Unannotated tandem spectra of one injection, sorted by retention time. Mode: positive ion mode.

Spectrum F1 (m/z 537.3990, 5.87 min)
537.398:999 497.273:145 363.161:102 535.389:101 195.060:84 134.961:67 282.261:56 104.947:47 184.856:45 120.944:40 353.251:38 160.987:36 107.920:35 535.275:34

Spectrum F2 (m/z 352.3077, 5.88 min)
104.948:999 186.965:513 195.058:287 307.244:202 81.021:136 268.974:104 308.254:104 352.305:88 187.969:87 90.044:66 88.028:61 350.128:60

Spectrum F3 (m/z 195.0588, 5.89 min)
138.028:999 195.059:256 110.028:220 123.002:135 83.011:60 139.031:50 108.996:45 68.991:15 111.013:13 111.030:11

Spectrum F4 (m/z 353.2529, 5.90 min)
104.948:999 186.966:295 195.058:226 307.248:189 160.983:66 107.922:57 72.028:56 190.997:54 351.160:54 107.030:54 184.860:54 81.018:46 90.044:46 177.021:46

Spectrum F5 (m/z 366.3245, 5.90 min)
307.246:999 308.250:218 366.321:158 95.039:85 81.019:73 109.059:49 120.945:47 123.078:24 309.254:23 83.041:23 195.062:18 98.996:18 133.065:18 121.061:16

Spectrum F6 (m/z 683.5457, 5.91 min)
353.252:999 354.257:250 519.258:91 195.057:56 186.969:54 350.158:39 680.457:37 520.258:30 355.256:29 681.439:26 184.856:21 681.389:20 134.962:20 353.146:19

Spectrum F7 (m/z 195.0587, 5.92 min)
138.028:999 195.059:263 110.028:232 123.002:133 83.011:62 139.032:57 108.996:40 68.991:16 111.032:13 111.011:12

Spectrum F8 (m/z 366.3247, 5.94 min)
307.247:999 308.250:259 366.324:131 120.947:69 95.039:68 109.057:55 81.019:49 107.042:39 151.112:35 173.103:34 137.098:26 133.065:25 325.192:25 309.245:23

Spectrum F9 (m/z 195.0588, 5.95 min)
138.028:999 195.059:302 110.028:227 123.002:129 83.011:66 139.031:59 108.996:37 68.992:19 111.013:12

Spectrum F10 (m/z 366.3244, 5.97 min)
307.246:999 308.249:174 366.325:164 81.020:92 95.039:81 120.946:74 109.059:58 309.252:54 195.059:39 134.974:38 151.063:38 205.014:29 93.026:29

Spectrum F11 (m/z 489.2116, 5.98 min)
325.197:999 195.060:274 326.199:201 104.948:172 194.053:77 487.355:52 186.962:36 184.860:34 160.985:31 176.982:29 327.201:27 429.224:27 95.999:26 377.251:24

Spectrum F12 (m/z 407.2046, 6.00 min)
325.197:999 326.200:157 160.985:118 184.857:101 104.948:97 404.310:66 323.150:44 405.340:38

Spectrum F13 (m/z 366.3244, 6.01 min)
307.246:999 308.249:230 134.964:158 120.947:146 366.323:113 109.058:105 81.020:89 95.040:75 91.006:62 307.128:47 137.095:45 163.043:45 104.061:44

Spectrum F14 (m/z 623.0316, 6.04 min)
623.031:999 540.002:799 477.983:409 558.015:295 455.982:145 475.984:126 393.957:114 415.958:103 541.008:101 413.967:85 309.933:74 331.939:67 350.165:66 290.905:62

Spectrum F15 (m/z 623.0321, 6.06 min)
623.033:999 540.004:981 477.986:314 558.010:301 350.159:240 322.163:190 393.960:155 413.968:126 475.989:117 368.176:110 415.960:108 304.150:93 195.058:92 455.984:86

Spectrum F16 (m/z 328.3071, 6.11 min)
283.243:999 184.860:302 72.029:221 162.964:112 284.247:103 328.308:99 104.949:87 90.045:80 160.986:70 310.292:52 70.013:45 326.330:39

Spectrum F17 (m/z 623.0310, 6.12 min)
623.032:999 540.002:924 477.982:337 558.014:293 475.986:133 393.959:115 331.939:114 195.057:112 415.961:109 455.984:106 413.967:89 351.946:75 541.005:73 289.923:58

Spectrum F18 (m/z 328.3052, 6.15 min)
283.243:999 284.246:191 72.029:136 184.859:114 328.308:86 90.045:65 104.947:32 310.297:28 85.051:21 162.965:17 95.037:16 91.045:15 160.984:15 285.255:15

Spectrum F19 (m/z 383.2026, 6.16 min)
301.193:999 302.197:331 195.058:273 134.964:171 104.948:121 184.861:110 320.241:57 138.031:50 221.093:45 148.981:44 381.175:43

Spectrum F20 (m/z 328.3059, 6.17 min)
283.244:999 284.249:206 90.044:174 72.028:135 328.306:88 184.860:77 104.947:25 285.255:21 310.291:20 81.020:17 82.896:13 91.047:12 73.031:12 109.063:11

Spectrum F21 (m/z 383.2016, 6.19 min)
301.194:999 302.195:165 195.062:126 134.963:112 104.949:99 184.857:89 327.213:63 381.186:55 186.967:44 182.859:40 196.062:39 191.000:32 202.055:32

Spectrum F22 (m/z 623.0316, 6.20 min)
623.032:999 540.001:773 558.008:347 477.980:284 455.978:212 393.959:166 415.962:150 475.988:120 413.965:116 195.059:102 289.926:82 331.938:64 457.976:63 291.922:61

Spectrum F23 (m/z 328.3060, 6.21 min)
283.244:999 72.029:208 284.245:185 328.304:105 184.860:82 90.044:73 285.252:33 310.295:32 73.032:26 185.856:25 85.051:24 91.047:23 162.964:23 95.042:21

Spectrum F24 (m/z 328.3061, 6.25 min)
283.244:999 184.857:139 284.248:117 72.029:98 328.306:97 90.044:52 73.030:30 80.898:19 104.950:19 160.984:19 311.305:19 186.859:18 310.292:17 183.034:16

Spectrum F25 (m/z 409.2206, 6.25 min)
327.212:999 184.858:242 328.215:161 104.948:96 160.986:92 195.058:69 329.223:49 185.857:42 351.171:42 307.871:41

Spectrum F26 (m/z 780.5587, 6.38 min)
146.945:999 184.043:766 780.560:737 597.487:703 721.479:423 575.499:288 195.061:283 598.486:197 722.483:191 723.500:181 576.504:144 599.492:134 86.049:95 164.960:61

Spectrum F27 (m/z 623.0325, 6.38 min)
580.433:999 623.032:933 540.000:707 477.983:372 558.013:309 581.436:208 455.980:194 475.989:192 393.952:107 415.961:99 413.970:88 184.859:87 308.187:79 331.941:74

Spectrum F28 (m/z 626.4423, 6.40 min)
626.442:999 580.434:775 581.441:408 623.032:408 624.033:121 308.182:76 541.004:65 160.043:64 582.443:58 195.061:45 352.181:44 184.859:43 145.064:32 559.025:29

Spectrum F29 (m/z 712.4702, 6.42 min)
712.470:999 629.374:432 440.216:115 412.217:100 184.859:97 195.059:97 346.769:89 630.383:86 670.407:80 459.221:70 519.252:58 668.493:57 185.856:49

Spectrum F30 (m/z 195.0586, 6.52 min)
138.028:999 195.059:290 110.028:258 123.002:133 139.032:65 83.011:52 108.996:43 68.991:13 111.031:11

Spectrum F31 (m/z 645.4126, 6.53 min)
645.414:999 176.040:23 195.058:23 493.367:22 234.124:21 596.461:20 534.317:18 642.454:18 337.090:18 586.406:16 474.280:16 175.003:15 643.412:14 160.041:13

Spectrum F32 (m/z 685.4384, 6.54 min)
685.437:999 519.254:52 493.368:41 494.382:27 195.058:24 683.450:22 638.485:21 497.279:16 650.489:14 219.002:14 384.125:14 683.415:13

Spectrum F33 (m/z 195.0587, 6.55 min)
138.028:999 195.059:283 110.028:241 123.002:144 139.032:68 83.011:65 108.996:28 111.031:17 68.993:13

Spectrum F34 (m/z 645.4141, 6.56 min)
645.413:999 586.414:13 195.060:11 584.393:10 320.129:9 643.485:8 184.858:7 302.116:7 262.116:7 280.132:7 234.115:7 642.431:7 534.292:7 642.521:6

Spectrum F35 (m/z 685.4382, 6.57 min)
685.437:999 519.255:37 195.064:25 682.499:16 138.028:12 520.284:12 235.109:12 683.418:11 683.468:10 683.342:10 683.521:10

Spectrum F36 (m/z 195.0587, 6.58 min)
138.028:999 195.059:273 110.028:223 123.002:133 83.011:59 139.032:54 108.996:32 111.012:16 68.991:14 111.031:12

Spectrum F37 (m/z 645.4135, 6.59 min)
645.414:999 642.421:48 642.928:33 643.414:20 195.058:19 586.400:16 280.137:15 234.132:14 478.315:13 176.041:12 474.278:11 507.340:11 184.860:10 643.510:10

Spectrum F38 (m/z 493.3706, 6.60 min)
493.371:999 184.859:140 195.060:94 160.041:68 491.257:45 329.228:44 490.288:43 104.947:34 307.098:33 137.022:30 413.261:30 251.104:28

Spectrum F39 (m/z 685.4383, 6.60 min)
685.437:999 519.256:68 683.447:28 195.058:28 682.462:23 520.262:20 493.374:19 683.539:17 349.193:15 683.258:15

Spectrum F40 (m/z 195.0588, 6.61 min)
138.028:999 195.059:301 110.028:226 123.002:135 83.011:55 139.032:51 108.996:35 68.992:14

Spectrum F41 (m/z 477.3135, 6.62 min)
477.314:999 153.019:596 171.032:443 365.182:314 417.283:161 475.395:121 184.860:116 135.005:111 125.019:104 307.090:77 475.324:72 107.003:70 193.019:70 195.060:58

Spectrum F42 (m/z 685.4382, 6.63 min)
685.440:999 519.256:66 195.059:30 341.184:21 181.055:17 683.432:17 186.970:15 477.313:15 123.000:14 520.268:13

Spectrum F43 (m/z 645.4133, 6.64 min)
645.414:999 195.059:268 184.860:101 587.414:94 586.409:93 642.449:80 643.389:67 643.525:67 196.062:67 478.317:65 643.458:65 474.278:55 592.415:55 216.132:51

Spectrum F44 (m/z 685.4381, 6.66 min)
685.442:999 519.267:49 341.192:30 683.503:26 683.458:25 195.059:20 342.197:19 311.141:16 477.318:15 682.454:15 622.428:14 261.139:13 623.413:12

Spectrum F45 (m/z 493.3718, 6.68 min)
493.372:999 184.860:253 413.255:160 195.061:84 104.949:78 266.868:54 301.134:54 188.982:52 100.069:51 193.059:47 167.032:43 123.001:43 175.062:43 491.220:43

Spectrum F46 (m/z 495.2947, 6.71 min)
495.294:999 493.369:225 184.858:52 329.225:50 441.203:45 301.118:38 195.060:37 160.043:35 453.334:33 193.056:30

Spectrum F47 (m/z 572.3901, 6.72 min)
572.391:999 460.261:209 266.116:159 512.368:156 400.236:123 248.102:116 202.093:90 461.255:71 288.104:71 220.109:65 195.059:56 348.127:56 230.093:46 100.066:42

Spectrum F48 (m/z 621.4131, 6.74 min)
621.412:999 539.999:148 477.979:56 558.014:47 475.990:37 455.979:34 619.425:23 393.956:20 415.961:19 541.009:18 478.970:16 618.416:14 558.464:13 195.061:13

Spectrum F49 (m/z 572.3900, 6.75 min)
572.387:999 570.451:555 184.859:239 202.094:231 512.369:195 400.238:182 460.259:180 145.026:169 248.102:159 569.438:138 266.869:129 195.056:126 131.010:89 133.065:81

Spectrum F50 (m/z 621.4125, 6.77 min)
621.412:999 540.001:64 477.979:31 558.014:25 619.420:16 541.001:14 415.959:14 455.983:13 393.959:10 475.990:8 195.057:8 413.963:7 493.993:7 184.860:6

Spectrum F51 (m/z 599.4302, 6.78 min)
293.135:999 311.147:560 265.138:451 519.257:293 294.138:268 265.100:252 145.064:228 161.026:175 283.150:139 599.437:139 312.152:123 173.064:115 266.139:110 247.125:108

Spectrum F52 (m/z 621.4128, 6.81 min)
621.413:999 540.004:123 558.013:64 477.984:44 475.985:41 619.430:33 455.980:28 415.957:23 478.999:16 309.935:16 294.138:15 339.174:14 329.944:14 311.149:13

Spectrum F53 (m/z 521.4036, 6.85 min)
521.404:999 519.258:243 184.857:10 195.062:6 518.370:6 346.770:5

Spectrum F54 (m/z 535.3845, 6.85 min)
535.384:999 533.332:48 495.299:27 184.858:26 282.257:25 195.060:22 104.948:22 186.965:21 532.367:19 137.021:18 497.268:18 341.361:17 165.051:15 120.947:14

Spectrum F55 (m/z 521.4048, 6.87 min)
521.405:999 519.259:116 184.860:6 195.058:6

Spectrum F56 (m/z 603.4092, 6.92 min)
521.404:999 522.407:389 519.256:387 543.387:261 544.385:123 520.259:92 357.261:58 225.051:56 601.531:55 523.410:48 545.377:40 601.468:36 110.017:33 603.413:30

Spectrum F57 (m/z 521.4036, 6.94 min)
521.402:999 519.257:798 184.858:62 357.259:36 104.948:24 519.414:13 191.000:12 519.359:12

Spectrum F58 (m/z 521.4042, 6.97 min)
519.257:999 521.404:852 184.860:81 160.984:41 518.407:24 309.115:19 266.870:18 251.133:17 123.001:17 339.110:16 519.391:16 343.207:16 188.039:16 346.781:15

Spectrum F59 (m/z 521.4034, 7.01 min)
519.258:999 521.404:625 184.859:115 104.949:34 519.345:32 407.230:22 346.774:22 518.367:18 407.193:17

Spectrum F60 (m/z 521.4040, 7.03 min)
521.402:999 519.257:728 184.858:56 519.364:36 104.948:29 518.386:21 134.966:16 107.925:12

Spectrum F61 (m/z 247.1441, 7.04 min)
124.047:999 148.052:235 184.859:170 125.047:115 107.017:76 165.078:57 104.947:49

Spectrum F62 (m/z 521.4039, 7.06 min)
521.404:999 519.257:918 184.858:135 519.359:98 104.947:39 407.232:23 195.067:23 134.964:22 266.866:20 357.272:18 518.453:18 186.859:17 123.048:16 210.052:16

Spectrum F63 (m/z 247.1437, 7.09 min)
124.047:999 148.052:379 184.859:201 165.082:108 104.948:65 80.895:48 245.078:47 147.067:46 166.975:46

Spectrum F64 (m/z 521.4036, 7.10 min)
519.256:999 521.404:214 519.365:147 184.858:80 407.229:35 134.965:25 209.052:23 176.983:23 195.060:20 120.948:20 357.262:20 122.998:18 160.987:17 518.376:17

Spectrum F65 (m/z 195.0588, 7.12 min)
138.029:999 195.059:295 110.028:213 123.002:119 83.011:71 139.031:42 108.996:30 111.013:13 68.992:13

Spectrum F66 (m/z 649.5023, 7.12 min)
649.503:999 647.481:84 393.252:50 337.218:47 394.253:45 184.857:42 156.954:24 646.474:17 104.948:16 181.055:15 338.230:15 609.303:14 326.824:14 647.359:14

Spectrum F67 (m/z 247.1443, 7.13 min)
124.046:999 148.051:328 184.860:115 165.079:107 107.015:75 125.047:73 188.040:71 80.899:67 104.949:67 146.056:51 162.967:51

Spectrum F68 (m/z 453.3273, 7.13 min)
453.327:999 188.014:174 184.859:56 120.945:32 186.964:29 189.024:24 451.317:20 268.977:18 451.248:17 174.999:15 134.967:15 289.997:15 160.015:15 107.926:13

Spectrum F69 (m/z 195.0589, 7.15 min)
138.029:999 195.059:333 110.028:234 123.002:140 83.011:67 139.030:61 108.998:22 111.012:14 111.032:12 124.005:10 68.991:10

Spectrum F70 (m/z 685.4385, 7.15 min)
685.438:999 519.254:41 520.260:17 682.473:10 184.861:7 195.060:6 346.773:6

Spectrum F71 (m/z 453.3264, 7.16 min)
453.327:999 188.014:150 184.857:48 189.022:21 451.308:19 144.042:16 261.127:13 185.861:13 156.954:12 134.965:11 451.260:10 104.949:10 307.135:10 451.199:9

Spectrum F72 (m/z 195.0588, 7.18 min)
138.028:999 110.028:270 195.059:270 123.002:124 139.031:59 83.012:57 108.997:45 111.032:14

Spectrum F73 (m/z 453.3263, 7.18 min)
453.326:999 188.015:141 184.860:22 189.021:17 120.947:12 187.006:11 104.948:10 186.970:7 451.293:7 196.066:7 134.962:7 451.243:6 235.105:6

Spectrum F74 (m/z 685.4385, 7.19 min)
685.438:999 519.257:27 520.262:14 134.966:10 683.442:9 184.856:6 195.060:6 644.483:6

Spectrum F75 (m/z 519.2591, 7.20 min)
519.257:999 184.858:110 517.372:29 128.913:20 104.949:19 175.003:19 195.058:19 517.460:18 134.963:17 347.212:16 120.946:15 295.128:15 205.019:15 399.056:14

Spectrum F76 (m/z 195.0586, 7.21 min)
138.028:999 195.059:288 110.028:225 123.002:97 83.011:59 139.032:48 108.997:36 68.991:23 111.013:13

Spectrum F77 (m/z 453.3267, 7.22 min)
453.326:999 188.014:117 184.858:27 189.019:18 104.948:17 186.964:17 451.308:13 226.041:11 107.921:7 123.000:6 413.262:6 120.946:6 187.001:6 223.068:6

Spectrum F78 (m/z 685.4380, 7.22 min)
685.438:999 549.434:29 519.264:29 184.858:12 683.430:11 520.251:11 682.470:9 550.445:8 104.947:7 123.003:7 597.456:6 682.418:6 134.962:5 98.051:5

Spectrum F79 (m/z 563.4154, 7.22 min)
563.417:999 282.260:312 560.519:268 310.296:242 184.859:104 561.396:74 561.521:61 134.964:58 299.289:49 327.320:49 311.298:47 283.263:43 237.088:31 309.308:31

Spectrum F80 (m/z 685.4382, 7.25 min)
685.439:999 549.437:42 519.259:33 520.263:13 550.440:13 209.916:6 120.946:6 310.296:5 162.966:5

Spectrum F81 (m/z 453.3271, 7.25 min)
453.328:999 184.860:123 188.014:95 104.949:67 186.963:30 189.017:29 451.310:28 134.965:26 451.227:25 163.039:25 175.000:24 118.931:19 127.134:19 162.877:19

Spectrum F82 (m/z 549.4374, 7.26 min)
549.437:999 184.859:48 134.965:20 547.337:17 104.949:14 346.775:13 469.329:12 547.418:12 318.907:11 160.981:10 132.947:10 214.018:9 271.102:9 123.000:9

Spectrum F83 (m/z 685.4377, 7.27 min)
685.438:999 549.438:76 519.257:35 550.440:22 160.984:11 597.446:10 520.260:9 186.965:7 429.324:7 683.418:6 184.859:5

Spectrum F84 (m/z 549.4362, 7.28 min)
549.436:999 184.859:22 469.313:14 104.948:13 346.775:12 322.899:10 547.251:10 547.332:9 195.058:8 107.925:8 80.898:7 298.329:7 186.967:7

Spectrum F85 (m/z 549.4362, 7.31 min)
549.436:999 184.858:99 175.004:84 120.947:70 107.924:48 284.793:43 547.415:41 547.358:41 339.157:37 242.826:37 160.981:34 546.401:32 186.973:31 329.142:30

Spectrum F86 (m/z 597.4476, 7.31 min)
597.446:999 341.193:899 519.257:494 342.198:287 301.190:179 184.858:158 430.322:116 520.260:108 343.196:88 595.356:65 579.442:56 594.380:55 319.213:55 268.978:46

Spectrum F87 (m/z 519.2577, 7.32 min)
519.258:999 184.860:64 134.964:37 268.982:27 186.967:26 120.945:24 517.374:23 104.947:23 195.071:21 266.868:19 132.953:19 175.005:18 183.030:16 253.092:16

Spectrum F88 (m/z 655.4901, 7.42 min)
655.491:999 653.489:112 337.091:64 319.207:62 652.547:57 329.135:49 653.543:45 375.247:42 249.089:39

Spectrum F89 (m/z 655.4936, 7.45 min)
655.491:999 653.472:70 652.533:64 653.535:34 237.086:32 599.521:32 123.002:27 653.395:26 209.052:23

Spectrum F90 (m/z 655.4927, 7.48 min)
655.490:999 319.206:76 653.484:56 652.530:45 197.049:29 375.237:23 156.953:21 122.999:20

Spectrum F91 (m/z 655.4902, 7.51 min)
655.492:999 319.210:157 653.530:68 653.503:60 652.528:47 375.243:32 121.025:26

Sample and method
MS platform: impact HD
Study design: Bacterial strains (Paenibacillus peoriae, Pseudomonas fluorescens and an unknown Paenibacillus) were grown on ground coffee and sampled over a time course of 0 to 7 days. Coffee without inoculum serves as a matrix control.
Sample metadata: run type: medium control; time: day 1; material: ground coffee culture extract; extract: 50% methanol in water
Title: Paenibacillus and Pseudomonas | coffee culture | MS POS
